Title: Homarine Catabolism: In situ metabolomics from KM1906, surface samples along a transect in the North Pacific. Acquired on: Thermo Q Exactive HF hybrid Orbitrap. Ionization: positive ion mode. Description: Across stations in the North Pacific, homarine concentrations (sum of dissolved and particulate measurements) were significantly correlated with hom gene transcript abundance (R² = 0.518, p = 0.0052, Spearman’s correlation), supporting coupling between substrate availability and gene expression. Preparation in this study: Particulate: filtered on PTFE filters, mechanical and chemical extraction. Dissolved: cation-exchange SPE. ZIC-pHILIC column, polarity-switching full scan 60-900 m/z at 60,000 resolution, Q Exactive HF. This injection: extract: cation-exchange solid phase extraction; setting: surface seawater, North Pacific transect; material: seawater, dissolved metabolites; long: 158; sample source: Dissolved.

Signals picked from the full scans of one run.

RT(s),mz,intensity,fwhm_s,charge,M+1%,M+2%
826,212.212,1.5e4,57,-,-,-
827,152.128,2.1e4,82,-,-,-
828,112.095,1.9e4,128,-,-,-
828,267.986,1.8e4,15,-,-,-
828,246.005,1.7e4,16,-,-,-
829,313.984,2.8e4,25,-,-,-
829,642.874,2.0e4,16,-,-,-
830,262.939,2.6e4,14,-,-,-
830,288.995,2.1e4,15,-,-,-
830,448.959,1.8e4,9,-,-,-
830,248.961,1.5e4,12,-,-,-
831,286.957,4.1e4,15,-,-,-
831,321.967,3.8e4,15,-,-,-
831,308.939,3.8e4,18,-,-,-
831,66.035,1.7e4,82,-,-,-
831,348.050,1.7e4,10,-,-,-
832,470.940,6.9e4,13,-,-,-
832,364.027,4.5e4,16,-,-,-
832,364.935,2.0e4,24,-,-,-
832,357.973,1.6e4,19,-,-,-
833,318.939,4.2e4,27,-,-,-
833,542.915,3.6e4,16,-,-,-
833,329.018,2.6e4,13,-,-,-
833,461.030,1.9e4,7,-,-,-
833,414.930,1.8e4,15,-,-,-
834,524.904,4.3e4,16,-,-,-
834,309.973,4.0e4,15,-,-,-
834,602.882,3.6e4,17,-,-,-
834,387.939,2.2e4,15,-,-,-
834,465.985,2.1e4,10,-,-,-
834,500.891,2.1e4,57,-,-,-
834,319.107,1.8e4,6,-,-,-
834,156.077,1.7e4,43,-,-,-
835,268.947,8.6e4,17,-,-,-
835,270.041,3.6e4,18,-,-,-
835,362.994,1.8e4,14,-,-,-
835,451.928,1.8e4,32,-,-,-
835,468.942,1.6e4,16,-,-,-
836,247.968,3.0e4,15,-,-,-
837,416.374,1.9e4,99,-,-,-
838,166.065,2.0e4,33,-,-,-
838,151.097,1.8e4,61,-,-,-
838,127.112,1.8e4,54,-,-,-
838,420.930,1.7e4,19,-,-,-
838,60.058,4.8e4,114,-,-,-
838,127.087,1.5e4,12,-,-,-
838,140.126,1.5e4,57,-,-,-
839,295.973,1.9e4,21,-,-,-
840,522.873,1.8e4,13,-,-,-
840,81.071,1.7e4,14,-,-,-
841,578.868,1.6e4,42,-,-,-
841,436.342,1.5e4,21,-,-,-
842,456.883,3.0e4,86,-,-,-
842,390.964,2.7e4,87,-,-,-
843,164.930,2.2e4,57,-,-,-
844,129.957,1.6e4,10,-,-,-
845,136.062,1.5e4,14,-,-,-
845,142.996,1.4e4,10,-,-,-
846,156.949,3.9e4,11,-,-,-
846,134.967,3.8e4,12,-,-,-
847,124.041,2.0e4,7,-,-,-
847,518.902,1.7e4,43,-,-,-
849,338.886,2.3e4,8,-,-,-
849,416.862,1.6e4,11,-,-,-
849,343.154,1.6e4,8,-,-,-
849,124.040,1.5e4,29,-,-,-
850,420.332,2.0e4,35,-,-,-
850,576.833,2.0e4,10,-,-,-
850,442.860,1.9e4,4,-,-,-
851,77.039,3.6e4,29,-,-,-
851,520.838,1.9e4,8,-,-,-
851,136.112,1.6e4,98,-,-,-
852,420.878,4.8e4,8,-,-,-
852,300.928,4.0e4,11,-,-,-
852,373.950,3.3e4,10,-,-,-
852,342.900,2.8e4,9,-,-,-
852,354.051,2.3e4,25,-,-,-
852,357.099,1.8e4,50,-,-,-
852,360.181,1.6e4,30,-,-,-
852,72.045,1.6e4,33,-,-,-
852,238.888,1.5e4,7,-,-,-
853,498.855,5.1e4,8,1,25,-
853,204.913,4.8e4,8,-,-,-
853,239.923,4.3e4,9,-,-,-
853,180.894,2.9e4,8,-,-,-
853,520.356,2.4e4,8,-,-,-
853,224.979,2.2e4,8,-,-,-
853,205.947,2.0e4,7,-,-,-
853,618.804,2.0e4,7,-,-,-
853,166.916,1.9e4,8,-,-,-
853,198.896,1.6e4,5,-,-,-
853,185.154,1.5e4,72,-,-,-
853,284.870,6.8e4,7,-,-,-
853,378.906,5.8e4,11,-,-,-
853,240.956,5.4e4,10,-,-,-
853,218.975,5.0e4,13,-,-,-
853,144.934,3.0e4,8,-,-,-
853,150.091,1.6e4,13,-,-,-
853,340.348,1.5e4,96,-,-,-
854,166.015,5.4e4,9,-,-,-
854,340.865,4.7e4,8,-,-,-
854,338.924,4.1e4,7,-,-,-
854,278.862,3.7e4,8,-,-,-
854,297.897,3.0e4,7,-,-,-
854,184.949,2.4e4,9,-,-,-
854,319.880,2.4e4,7,-,-,-
854,303.914,1.8e4,7,-,-,-
855,285.964,6.0e4,9,-,-,-
855,264.884,2.9e4,9,-,-,-
855,405.913,2.8e4,7,-,-,-
855,502.787,2.5e4,4,-,-,-
855,261.942,2.2e4,13,-,-,-
855,335.910,2.1e4,8,-,-,-
855,460.814,2.0e4,9,-,-,-
855,404.819,1.7e4,6,-,-,-
855,212.212,1.6e4,32,-,-,-
855,202.997,1.6e4,13,-,-,-
856,292.942,4.4e4,24,-,-,-
856,612.825,2.5e4,7,-,-,-
856,417.847,2.1e4,6,-,-,-
856,402.867,2.0e4,7,-,-,-
856,86.097,1.9e4,61,-,-,-
856,259.928,1.8e4,9,-,-,-
857,372.926,6.6e4,10,-,-,-
857,602.914,6.2e4,20,-,-,-
857,377.882,5.1e4,7,-,-,-
857,492.876,4.5e4,7,-,-,-
857,607.870,3.9e4,7,-,-,-
857,497.831,2.4e4,7,-,-,-
857,371.865,2.3e4,5,-,-,-
857,450.904,2.2e4,7,-,-,-
857,486.859,2.2e4,22,-,-,-
857,375.930,2.0e4,22,-,-,-
857,172.097,1.9e4,43,-,-,-
857,330.954,1.8e4,19,-,-,-
857,215.961,1.8e4,15,-,-,-
857,198.934,1.6e4,5,-,-,-
857,126.092,1.5e4,22,-,-,-
858,487.921,6.4e4,20,-,-,-
858,366.910,3.6e4,19,-,-,-
858,144.081,1.6e4,23,-,-,-
858,192.138,1.6e4,7,-,-,-
860,445.949,2.5e4,19,-,-,-
860,202.180,1.6e4,29,-,-,-
861,717.908,4.5e4,18,-,-,-
861,251.985,2.5e4,25,-,-,-
861,254.973,2.3e4,8,-,-,-
861,675.937,1.9e4,16,-,-,-
861,121.101,1.6e4,22,-,-,-
862,235.950,5.7e4,22,-,-,-
862,829.943,2.0e4,9,-,-,-
863,481.904,3.5e4,19,-,-,-
863,198.149,2.4e4,12,-,-,-
863,832.902,2.3e4,10,-,-,-
863,575.978,2.2e4,11,-,-,-
863,440.993,2.2e4,14,-,-,-
863,211.005,1.6e4,18,-,-,-
863,140.107,1.5e4,41,-,-,-
864,223.977,6.5e4,160,-,-,-
864,822.992,5.0e4,9,-,-,-
864,827.947,5.0e4,13,-,-,-
864,765.495,2.2e4,7,-,-,-
864,716.846,2.0e4,16,-,-,-
864,229.199,1.5e4,16,-,-,-
865,365.011,2.3e4,13,-,-,-
865,232.991,1.6e4,9,-,-,-
866,480.006,3.1e4,9,-,-,-
866,596.898,3.0e4,15,-,-,-
866,767.972,2.3e4,7,1,69,-
866,75.094,1.6e4,21,-,-,-
866,407.936,1.6e4,18,-,-,-
866,105.070,1.5e4,40,-,-,-
867,135.024,3.3e4,15,-,-,-
867,599.956,3.0e4,16,-,-,-
867,670.981,1.9e4,15,-,-,-
867,713.952,1.8e4,10,-,-,-
867,227.267,1.8e4,45,-,-,-
867,823.991,1.5e4,6,-,-,-
867,824.988,1.5e4,11,-,-,-
867,170.154,1.5e4,50,-,-,-
868,227.201,1.5e4,38,-,-,-
868,250.018,3.6e4,15,-,-,-
868,714.950,3.0e4,13,-,-,-
868,484.962,2.1e4,9,-,-,-
868,325.999,1.9e4,15,-,-,-
868,770.450,1.7e4,7,-,-,-
869,251.991,6.6e4,238,-,-,-
869,711.892,2.4e4,14,-,-,-
869,241.003,2.1e4,39,-,-,-
869,161.059,2.1e4,20,-,-,-
869,369.967,1.6e4,15,-,-,-
869,719.906,1.5e4,16,-,-,-
869,165.091,1.5e4,10,-,-,-
870,601.853,2.3e4,11,-,-,-
870,722.863,2.0e4,19,-,-,-
872,179.010,5.1e4,22,-,-,-
872,77.039,3.1e4,5,-,-,-
872,604.911,1.7e4,6,-,-,-
873,166.015,5.4e4,9,-,-,-
873,377.882,4.9e4,7,-,-,-
873,158.912,3.3e4,8,-,-,-
873,333.969,2.5e4,23,-,-,-
873,412.891,2.4e4,22,-,-,-
873,612.825,2.0e4,5,-,-,-
873,259.928,1.6e4,7,-,-,-
873,230.248,1.6e4,32,-,-,-
873,402.867,1.6e4,14,-,-,-
873,139.050,1.6e4,16,-,-,-
874,260.001,7.8e4,14,-,-,-
874,285.964,5.8e4,8,-,-,-
874,240.906,5.7e4,9,-,-,-
874,278.862,5.1e4,7,-,-,-
874,340.865,4.8e4,7,-,-,-
874,338.924,3.7e4,7,-,-,-
874,405.913,2.8e4,6,-,-,-
874,264.884,2.8e4,10,-,-,-
874,139.988,2.6e4,79,-,-,-
874,417.847,2.4e4,7,-,-,-
874,244.024,2.3e4,7,-,-,-
874,502.787,2.2e4,5,-,-,-
874,460.815,1.8e4,6,-,-,-
875,297.897,3.0e4,7,-,-,-
875,520.355,2.4e4,12,-,-,-
875,303.914,2.0e4,8,-,-,-
875,354.051,2.0e4,56,-,-,-
875,176.962,1.6e4,32,-,-,-
875,455.860,1.6e4,4,-,-,-
876,284.870,7.3e4,6,-,-,-
876,240.956,5.0e4,11,-,-,-
876,239.922,4.1e4,10,-,-,-
876,224.979,2.6e4,7,-,-,-
876,306.852,2.3e4,7,-,-,-
876,319.879,2.3e4,10,-,-,-
876,185.154,1.8e4,75,-,-,-
876,451.928,1.8e4,10,-,-,-
876,404.819,1.7e4,5,-,-,-
876,236.985,1.7e4,28,-,-,-
876,230.175,1.7e4,53,-,-,-
876,199.930,1.5e4,9,-,-,-
877,498.855,5.7e4,10,-,-,-
877,420.877,5.7e4,9,-,-,-
877,378.905,4.9e4,14,-,-,-
877,373.950,3.6e4,10,-,-,-
877,180.894,3.1e4,11,-,-,-
877,342.900,2.7e4,10,-,-,-
877,576.833,2.3e4,12,-,-,-
877,166.916,1.9e4,15,-,-,-
877,618.804,1.8e4,7,-,-,-
878,204.913,5.3e4,13,-,-,-
878,93.070,1.7e4,67,-,-,-
878,205.947,1.5e4,11,-,-,-
878,223.945,1.4e4,11,-,-,-
879,520.837,2.1e4,16,-,-,-
879,360.867,1.8e4,7,-,-,-
879,198.896,1.8e4,7,-,-,-
879,295.973,1.7e4,13,-,-,-
879,124.040,1.6e4,21,-,-,-
879,157.074,1.5e4,34,-,-,-
880,234.077,7.3e4,66,-,-,-
880,300.928,4.1e4,15,-,-,-
880,442.860,2.0e4,7,-,-,-
880,499.854,1.6e4,9,-,-,-
881,85.077,4.2e4,4,-,-,-
881,338.885,2.0e4,21,-,-,-
881,75.094,1.5e4,7,-,-,-
882,268.249,1.5e4,21,-,-,-
882,90.055,1.5e4,26,-,-,-
884,294.952,5.6e4,42,-,-,-
884,77.039,3.3e4,12,-,-,-
884,137.057,2.1e4,8,-,-,-
884,482.837,2.0e4,36,-,-,-
884,107.061,1.9e4,51,-,-,-
884,214.984,1.8e4,49,-,-,-
884,97.051,1.7e4,20,-,-,-
884,105.070,1.7e4,11,-,-,-
884,294.973,1.6e4,58,-,-,-
885,315.921,2.1e4,36,-,-,-
885,73.040,2.0e4,55,-,-,-
885,116.082,1.7e4,20,-,-,-
885,108.045,1.6e4,27,-,-,-
885,135.067,1.5e4,36,-,-,-
886,234.918,4.1e4,36,-,-,-
886,335.978,2.6e4,30,-,-,-
886,208.935,1.9e4,41,-,-,-
886,70.041,1.9e4,18,-,-,-
886,164.971,1.6e4,30,-,-,-
887,140.959,4.7e4,30,-,-,-
887,150.091,1.8e4,15,-,-,-
887,218.936,5.4e4,40,-,-,-
887,193.002,2.5e4,43,-,-,-
887,356.280,1.7e4,144,-,-,-
887,166.065,1.6e4,70,-,-,-
888,96.053,1.6e4,46,-,-,-
888,421.875,1.6e4,14,-,-,-
889,338.870,2.2e4,37,-,-,-
889,477.869,1.7e4,14,-,-,-
889,101.108,1.5e4,71,-,-,-
889,471.936,1.5e4,32,-,-,-
890,107.967,1.5e4,36,-,-,-
891,178.986,2.4e4,58,-,-,-
891,195.088,1.8e4,208,-,-,-
891,180.102,1.5e4,12,-,-,-
892,202.922,6.7e4,40,-,-,-
892,313.996,4.0e4,43,-,-,-
892,300.885,3.4e4,39,-,-,-
892,186.944,1.9e4,52,-,-,-
893,105.043,4.0e4,34,-,-,-
893,240.918,3.1e4,31,-,-,-
893,106.972,2.0e4,30,-,-,-
893,159.065,2.0e4,73,-,-,-
894,278.903,8.8e4,47,-,-,-
894,77.039,3.2e4,9,-,-,-
894,261.143,1.7e4,33,-,-,-
895,186.953,2.4e4,43,-,-,-
895,275.928,2.0e4,38,-,-,-
895,249.185,1.6e4,59,-,-,-
896,89.108,5.3e4,187,-,-,-
896,356.881,3.6e4,36,-,-,-
896,250.051,2.9e4,41,-,-,-
896,261.121,2.7e4,42,-,-,-
896,279.903,1.5e4,30,-,-,-
897,116.127,1.7e4,5,-,-,-
898,552.871,2.9e4,56,1,38,-
898,115.050,1.9e4,65,-,-,-
898,123.081,1.8e4,24,-,-,-
898,256.165,1.7e4,16,-,-,-
898,105.070,1.5e4,7,-,-,-
899,383.877,2.0e4,64,-,-,-
899,268.893,1.9e4,41,-,-,-
900,460.854,1.6e4,28,-,-,-
901,478.866,5.6e4,81,-,-,-
901,166.050,1.7e4,236,-,-,-
901,277.098,1.5e4,56,-,-,-
902,401.887,5.7e4,183,-,-,-
902,404.859,1.9e4,32,-,-,-
902,421.873,1.5e4,8,-,-,-
902,200.968,1.6e4,28,-,-,-
903,95.019,2.0e4,202,-,-,-
903,130.065,1.9e4,167,-,-,-
903,227.265,1.7e4,59,-,-,-
904,402.885,3.5e4,89,-,-,-
904,357.099,1.7e4,44,-,-,-
904,315.301,1.5e4,9,-,-,-
905,195.122,2.0e4,121,-,-,-
905,416.862,1.7e4,64,-,-,-
905,151.097,1.6e4,44,-,-,-
906,82.053,1.6e4,7,-,-,-
906,230.175,1.5e4,28,-,-,-
906,520.356,1.4e4,14,-,-,-
907,318.939,4.7e4,34,-,-,-
907,220.925,3.1e4,37,-,-,-
907,207.018,2.2e4,72,-,-,-
907,102.067,1.9e4,150,-,-,-
908,477.869,1.5e4,23,-,-,-
908,447.347,1.5e4,7,-,-,-
908,195.088,1.4e4,37,-,-,-
910,556.843,1.5e4,32,-,-,-
911,175.054,2.0e4,121,-,-,-
911,501.888,1.6e4,9,-,-,-
911,462.147,1.6e4,25,-,-,-
912,379.902,1.5e4,22,-,-,-
912,360.181,1.5e4,32,-,-,-
913,382.877,6.1e4,183,-,-,-
913,547.916,1.9e4,111,-,-,-
913,124.041,1.5e4,24,-,-,-
914,86.097,1.5e4,20,-,-,-
916,184.889,1.9e4,103,-,-,-
917,202.180,1.6e4,28,-,-,-
917,213.279,1.5e4,28,-,-,-
920,556.842,1.5e4,6,-,-,-
922,212.212,1.8e4,47,-,-,-
923,420.332,2.1e4,76,-,-,-
926,124.040,1.8e4,45,-,-,-
926,416.374,1.6e4,52,-,-,-
926,133.101,1.5e4,52,-,-,-
930,69.045,4.8e4,17,-,-,-
930,159.022,3.9e4,10,-,-,-
930,113.046,2.7e4,24,-,-,-
930,97.051,2.5e4,16,-,-,-
930,86.097,2.1e4,26,-,-,-
930,105.070,1.9e4,31,-,-,-
930,134.096,1.8e4,5,-,-,-
930,84.045,1.8e4,17,-,-,-
930,211.169,1.5e4,8,-,-,-
930,140.107,1.5e4,28,-,-,-
931,85.051,6.7e4,7,-,-,-
931,96.056,6.4e4,23,-,-,-
931,120.056,4.6e4,16,-,-,-
931,123.056,4.4e4,7,-,-,-
931,137.057,4.3e4,12,-,-,-
931,107.061,3.1e4,10,-,-,-
931,144.081,2.8e4,9,-,-,-
931,73.040,2.6e4,9,-,-,-
931,213.077,1.5e4,19,-,-,-
932,97.040,7.2e4,20,-,-,-
932,77.039,3.8e4,9,-,-,-
932,93.041,2.1e4,55,-,-,-
932,334.089,1.5e4,23,-,-,-
933,600.850,2.7e4,43,-,-,-
933,141.047,1.7e4,15,-,-,-
